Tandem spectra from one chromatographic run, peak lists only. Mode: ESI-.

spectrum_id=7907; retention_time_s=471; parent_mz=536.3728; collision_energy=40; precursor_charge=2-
# Ion m/z, Relative intensity
78.9582, 7
102.7273, 5
104.2511, 4
112.9855, 8
140.0126, 5
141.8603, 5
147.1919, 4
196.0397, 7
271.0607, 4
300.9759, 27
301.0177, 8
339.3270, 100
396.9531, 5
536.3730, 74
710.4429, 13
1023.1296, 5

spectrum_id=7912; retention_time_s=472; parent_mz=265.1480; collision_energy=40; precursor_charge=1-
# Ion m/z, Relative intensity
96.9589, 76
265.1478, 100

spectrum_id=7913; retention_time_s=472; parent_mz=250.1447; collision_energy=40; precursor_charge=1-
# Ion m/z, Relative intensity
112.9846, 2
113.9880, 2
234.1135, 1
250.1448, 100

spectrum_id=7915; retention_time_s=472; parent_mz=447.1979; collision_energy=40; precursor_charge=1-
# Ion m/z, Relative intensity
112.9847, 12
118.9661, 4
146.9604, 47
174.9554, 100
242.9436, 49
293.2168, 4
301.0068, 6
310.9300, 8
315.1929, 7
333.2102, 3
379.1874, 11

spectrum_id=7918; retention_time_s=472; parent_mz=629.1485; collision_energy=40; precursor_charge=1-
# Ion m/z, Relative intensity
146.9611, 10
152.9215, 6
174.9559, 10
213.8897, 100
300.9920, 34
340.9867, 6

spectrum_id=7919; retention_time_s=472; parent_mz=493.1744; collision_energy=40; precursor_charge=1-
# Ion m/z, Relative intensity
96.9723, 7
146.9618, 21
174.9557, 36
281.3003, 6
288.9402, 15
300.9871, 33
308.1828, 7
340.0873, 12
379.1810, 100
418.1623, 7
444.2563, 7
453.0081, 6
493.1689, 8

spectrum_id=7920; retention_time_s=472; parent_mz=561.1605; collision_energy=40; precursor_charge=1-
# Ion m/z, Relative intensity
137.9969, 13
146.9605, 60
174.9557, 79
215.7972, 13
242.9463, 19
288.9393, 19
300.9856, 39
379.1800, 100
411.6828, 14
447.1763, 48

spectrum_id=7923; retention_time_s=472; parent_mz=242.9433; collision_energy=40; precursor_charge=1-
# Ion m/z, Relative intensity
118.9651, 14
146.9602, 70
174.9553, 100
215.8474, 3

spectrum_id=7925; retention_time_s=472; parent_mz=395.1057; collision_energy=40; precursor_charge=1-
# Ion m/z, Relative intensity
96.9590, 81
102.9478, 10
146.9378, 12
180.9135, 4
190.9281, 12
265.1182, 3
265.1480, 100
300.9836, 8
309.2121, 4
351.1620, 7
377.1707, 3
395.1057, 57

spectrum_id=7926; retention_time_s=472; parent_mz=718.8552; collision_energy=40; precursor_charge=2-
# Ion m/z, Relative intensity
118.8362, 15
174.9554, 22
185.0516, 14
215.2672, 57
215.2937, 100
233.3179, 16
265.1485, 75
281.2476, 22
300.9762, 25
301.0132, 30
333.1360, 16
436.3582, 15

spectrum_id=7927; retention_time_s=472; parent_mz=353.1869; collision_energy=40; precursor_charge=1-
# Ion m/z, Relative intensity
81.9004, 2
96.9596, 7
120.9622, 6
148.9565, 15
171.1032, 2
186.0258, 2
195.1408, 6
215.1449, 19
215.1698, 7
215.2254, 2
215.2646, 6
216.9465, 7
216.9899, 2
246.7892, 2
248.9988, 2
264.9898, 2
266.9892, 4
277.2212, 6
285.2095, 5
295.2277, 20
300.9868, 7
312.9965, 2
332.9993, 3
335.2621, 5
347.0389, 2
353.1874, 100

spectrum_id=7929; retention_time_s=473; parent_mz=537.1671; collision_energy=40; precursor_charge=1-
# Ion m/z, Relative intensity
96.9590, 34
112.9846, 15
216.2293, 9
265.1183, 4
265.1480, 100
333.1355, 51
401.1981, 4

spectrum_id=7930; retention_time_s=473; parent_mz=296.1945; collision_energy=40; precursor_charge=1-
# Ion m/z, Relative intensity
59.0129, 4
113.0970, 4
114.1003, 3
171.1022, 13
172.1056, 14
180.1494, 4
183.1038, 5
184.1079, 5
195.1386, 21
196.1420, 45
278.1876, 11
278.2205, 100
296.1957, 28

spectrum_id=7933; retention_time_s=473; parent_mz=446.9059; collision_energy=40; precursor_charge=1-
# Ion m/z, Relative intensity
112.9845, 7
118.9666, 4
146.9601, 46
160.9773, 3
174.9553, 100
242.9434, 50
265.1504, 3
300.9991, 8
310.9301, 7
315.1991, 4
340.0880, 4
379.1879, 19

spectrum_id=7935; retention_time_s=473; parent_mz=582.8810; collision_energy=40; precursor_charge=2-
# Ion m/z, Relative intensity
96.9590, 33
146.9603, 13
174.9555, 46
242.9438, 16
265.1184, 4
265.1481, 100
266.1515, 3
300.9994, 5
310.9316, 11
378.9190, 6
379.1792, 4

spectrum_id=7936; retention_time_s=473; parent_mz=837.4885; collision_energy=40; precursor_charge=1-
# Ion m/z, Relative intensity
111.1175, 29
123.9910, 28
165.1526, 30
178.9152, 29
197.9407, 31
279.2354, 46
301.0038, 100
543.2216, 31
570.9313, 34

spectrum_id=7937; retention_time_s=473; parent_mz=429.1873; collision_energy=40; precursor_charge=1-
# Ion m/z, Relative intensity
89.0239, 21
110.9748, 56
112.9847, 54
157.0124, 16
213.9239, 100
293.2119, 28
300.9844, 24
315.1988, 21
361.1991, 34
388.9941, 7
408.9973, 13

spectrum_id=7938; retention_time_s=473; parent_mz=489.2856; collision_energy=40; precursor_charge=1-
# Ion m/z, Relative intensity
90.8930, 10
102.9567, 44
133.0307, 12
134.0373, 13
148.9557, 57
160.0177, 44
161.0261, 10
175.0393, 100
193.0514, 14
280.8957, 11
284.9362, 15
295.2342, 11
300.9858, 44
352.9189, 11
353.1905, 23
412.0862, 10

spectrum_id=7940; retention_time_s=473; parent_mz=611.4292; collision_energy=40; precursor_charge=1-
# Ion m/z, Relative intensity
50.8983, 27
50.9034, 28
96.0242, 33
293.2155, 78
295.2311, 72
300.9717, 77
301.0116, 73
315.1611, 38
315.1989, 100
611.4368, 71

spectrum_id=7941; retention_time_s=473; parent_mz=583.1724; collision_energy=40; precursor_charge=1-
# Ion m/z, Relative intensity
96.9590, 38
146.9603, 11
174.9554, 24
242.9435, 11
265.1185, 4
265.1481, 100
310.9314, 7

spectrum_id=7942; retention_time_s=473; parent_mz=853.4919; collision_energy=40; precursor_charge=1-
# Ion m/z, Relative intensity
70.1004, 22
192.1828, 20
300.9392, 28
300.9961, 100
315.9665, 23
469.5603, 21
473.8632, 20
710.5553, 27

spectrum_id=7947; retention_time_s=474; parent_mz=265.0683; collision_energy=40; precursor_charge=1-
# Ion m/z, Relative intensity
96.9590, 100

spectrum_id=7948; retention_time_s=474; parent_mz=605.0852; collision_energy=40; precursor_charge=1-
# Ion m/z, Relative intensity
66.9337, 9
96.9601, 32
233.2467, 10
265.1485, 100
273.7000, 10
288.7456, 12
300.9677, 23
301.0092, 34
333.1349, 60
365.8927, 12

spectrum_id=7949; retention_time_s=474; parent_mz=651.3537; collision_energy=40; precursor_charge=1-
# Ion m/z, Relative intensity
58.0397, 5
91.8617, 4
96.9589, 37
101.1033, 5
171.2025, 5
174.9576, 6
265.1479, 100
300.9937, 39
333.1413, 12
335.6701, 6
628.9819, 6

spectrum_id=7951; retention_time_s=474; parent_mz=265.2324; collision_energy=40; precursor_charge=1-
# Ion m/z, Relative intensity
96.9590, 100

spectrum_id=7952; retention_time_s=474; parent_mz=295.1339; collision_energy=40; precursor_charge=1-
# Ion m/z, Relative intensity
59.0132, 4
113.0973, 5
171.1019, 40
179.1460, 4
183.1021, 8
195.1383, 45
277.1844, 8
277.2170, 100

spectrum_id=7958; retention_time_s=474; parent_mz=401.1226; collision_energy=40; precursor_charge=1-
# Ion m/z, Relative intensity
96.9590, 39
265.1040, 3
265.1183, 4
265.1481, 100
333.1358, 18

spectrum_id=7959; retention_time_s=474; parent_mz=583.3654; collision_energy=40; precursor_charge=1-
# Ion m/z, Relative intensity
96.9589, 41
146.9603, 5
174.9554, 10
242.9431, 5
265.1181, 3
265.1479, 100
583.3660, 5

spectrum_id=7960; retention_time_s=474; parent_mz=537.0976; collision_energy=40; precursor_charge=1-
# Ion m/z, Relative intensity
96.9590, 27
112.9846, 7
265.1185, 4
265.1481, 100
333.1358, 51

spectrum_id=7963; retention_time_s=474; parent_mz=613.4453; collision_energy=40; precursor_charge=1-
# Ion m/z, Relative intensity
114.0232, 5
159.1896, 6
171.1043, 23
195.1410, 16
277.2173, 33
295.2279, 100
300.9685, 12
301.0102, 16
317.1735, 10
317.2095, 41
361.2049, 9
409.9202, 5
613.4456, 77

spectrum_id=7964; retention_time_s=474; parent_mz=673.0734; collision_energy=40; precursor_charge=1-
# Ion m/z, Relative intensity
96.9595, 33
105.9708, 26
161.8522, 29
212.7550, 27
265.1518, 86
300.9407, 30
301.0026, 91
333.1402, 100
482.5344, 30

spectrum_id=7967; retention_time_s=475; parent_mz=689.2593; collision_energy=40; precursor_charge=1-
# Ion m/z, Relative intensity
96.9588, 67
118.8342, 14
148.0006, 14
216.8835, 31
216.9042, 42
216.9230, 22
216.9520, 15
248.7220, 13
265.1471, 100
300.9887, 72
333.1373, 13
419.8644, 13
540.8510, 15
553.2943, 33

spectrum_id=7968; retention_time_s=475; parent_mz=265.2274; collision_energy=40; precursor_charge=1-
# Ion m/z, Relative intensity
96.9589, 100

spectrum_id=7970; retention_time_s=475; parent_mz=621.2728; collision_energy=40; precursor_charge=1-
# Ion m/z, Relative intensity
96.9599, 43
170.0749, 11
216.8867, 21
216.9056, 36
216.9263, 25
265.1485, 100
300.9584, 18
300.9994, 56
399.9525, 15
553.2894, 59

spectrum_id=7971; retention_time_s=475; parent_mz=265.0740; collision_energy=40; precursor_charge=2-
# Ion m/z, Relative intensity
96.9590, 100
214.1047, 4

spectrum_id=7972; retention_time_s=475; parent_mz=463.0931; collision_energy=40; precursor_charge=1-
# Ion m/z, Relative intensity
96.9589, 63
102.9483, 4
118.9659, 4
146.9393, 4
146.9603, 20
174.9554, 22
180.9142, 4
265.1480, 100
300.9888, 15
395.0497, 3
395.1057, 98

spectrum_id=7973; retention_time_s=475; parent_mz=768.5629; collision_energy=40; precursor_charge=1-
# Ion m/z, Relative intensity
71.0130, 6
71.9517, 4
78.9584, 12
113.0246, 4
119.8884, 5
255.2092, 5
255.2355, 9
256.2394, 7
279.2332, 93
280.2408, 7
281.2487, 100
297.1252, 4
300.9713, 17
301.0153, 12
398.2302, 5
583.5871, 5
710.5516, 12

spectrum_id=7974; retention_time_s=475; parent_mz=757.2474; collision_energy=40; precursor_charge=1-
# Ion m/z, Relative intensity
55.0850, 15
96.9598, 45
101.0693, 14
246.8722, 15
265.1526, 58
282.2201, 15
300.9790, 100
364.9186, 18
553.2933, 34
710.4551, 24
710.5693, 20

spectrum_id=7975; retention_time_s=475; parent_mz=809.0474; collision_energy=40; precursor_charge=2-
# Ion m/z, Relative intensity
112.3043, 22
132.8493, 21
217.4402, 27
221.6778, 27
221.6992, 58
221.7219, 31
238.2644, 22
255.2324, 93
265.1476, 100
280.3044, 23
300.9540, 41
301.0142, 37
603.6387, 24
859.5186, 26

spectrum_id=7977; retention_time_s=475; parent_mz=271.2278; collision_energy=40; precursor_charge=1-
# Ion m/z, Relative intensity
225.2219, 3
253.2167, 2
269.2164, 1
271.2281, 100

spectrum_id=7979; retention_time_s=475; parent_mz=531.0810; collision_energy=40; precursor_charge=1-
# Ion m/z, Relative intensity
64.0608, 3
96.9591, 51
146.9604, 26
174.9554, 36
193.9810, 3
194.0625, 4
265.1483, 100
282.7857, 4
301.0020, 23
395.1059, 83
451.0161, 4
463.0962, 7

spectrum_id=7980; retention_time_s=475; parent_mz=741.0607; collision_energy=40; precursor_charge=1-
# Ion m/z, Relative intensity
53.9615, 12
64.9982, 11
67.9483, 11
70.0892, 11
78.9582, 22
96.9593, 12
215.9402, 100
255.2333, 53
265.1495, 20
277.2173, 91
278.1271, 12
300.9868, 37
427.0909, 12

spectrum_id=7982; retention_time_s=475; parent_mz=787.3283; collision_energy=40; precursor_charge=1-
# Ion m/z, Relative intensity
57.9102, 16
63.0928, 15
96.9596, 20
154.8302, 16
159.1481, 19
265.1483, 79
300.9659, 34
301.0074, 100
319.7571, 17
333.1383, 19
340.8459, 18
366.9782, 19
367.2350, 18
637.7704, 19
709.6501, 31
709.7806, 28

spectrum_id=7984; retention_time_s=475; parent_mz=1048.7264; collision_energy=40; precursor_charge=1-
# Ion m/z, Relative intensity
89.0933, 5
96.9589, 50
265.1481, 100
300.9871, 36
304.6894, 6
640.9103, 5
709.8866, 7
718.0366, 5

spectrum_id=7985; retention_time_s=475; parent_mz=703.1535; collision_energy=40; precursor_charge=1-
# Ion m/z, Relative intensity
60.9502, 10
112.9852, 21
215.8690, 100
300.9829, 21
314.8676, 10

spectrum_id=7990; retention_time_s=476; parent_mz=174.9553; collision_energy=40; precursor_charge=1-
# Ion m/z, Relative intensity
118.9651, 31
146.9602, 100
160.9760, 4
174.9554, 16

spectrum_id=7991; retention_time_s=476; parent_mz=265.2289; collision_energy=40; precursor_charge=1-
# Ion m/z, Relative intensity
96.9590, 100

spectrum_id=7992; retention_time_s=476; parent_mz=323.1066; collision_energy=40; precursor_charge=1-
# Ion m/z, Relative intensity
96.9589, 51
214.9476, 9
265.1036, 3
265.1183, 4
265.1479, 100
323.1061, 19

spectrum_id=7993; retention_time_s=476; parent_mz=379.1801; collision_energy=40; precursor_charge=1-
# Ion m/z, Relative intensity
96.9590, 9
118.9650, 6
146.9603, 48
160.9765, 3
174.9555, 100
242.9435, 24
265.1479, 12
315.1948, 5
349.1687, 3
379.1797, 41

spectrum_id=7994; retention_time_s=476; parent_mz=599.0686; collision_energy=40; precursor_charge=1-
# Ion m/z, Relative intensity
96.9590, 52
174.9581, 19
265.1481, 100
300.9877, 87
395.1102, 26

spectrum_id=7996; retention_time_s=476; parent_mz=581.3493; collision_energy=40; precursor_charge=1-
# Ion m/z, Relative intensity
96.9590, 46
104.9534, 3
265.1479, 100
300.9612, 5
301.0036, 15
377.1672, 4

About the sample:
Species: Triticum aestivum
Instrument: Thermo Q Exactive HF-X Orbitrap
Sample: strain: Zhoumai 22; material: grain; method: negative polarity, C18; extract: 80% methanol; cultivar: ZM22; chromatography: Reversed phase; Thermo Hypersil GOLD C18 (100 x 2.1mm, 1.9um)
Dataset: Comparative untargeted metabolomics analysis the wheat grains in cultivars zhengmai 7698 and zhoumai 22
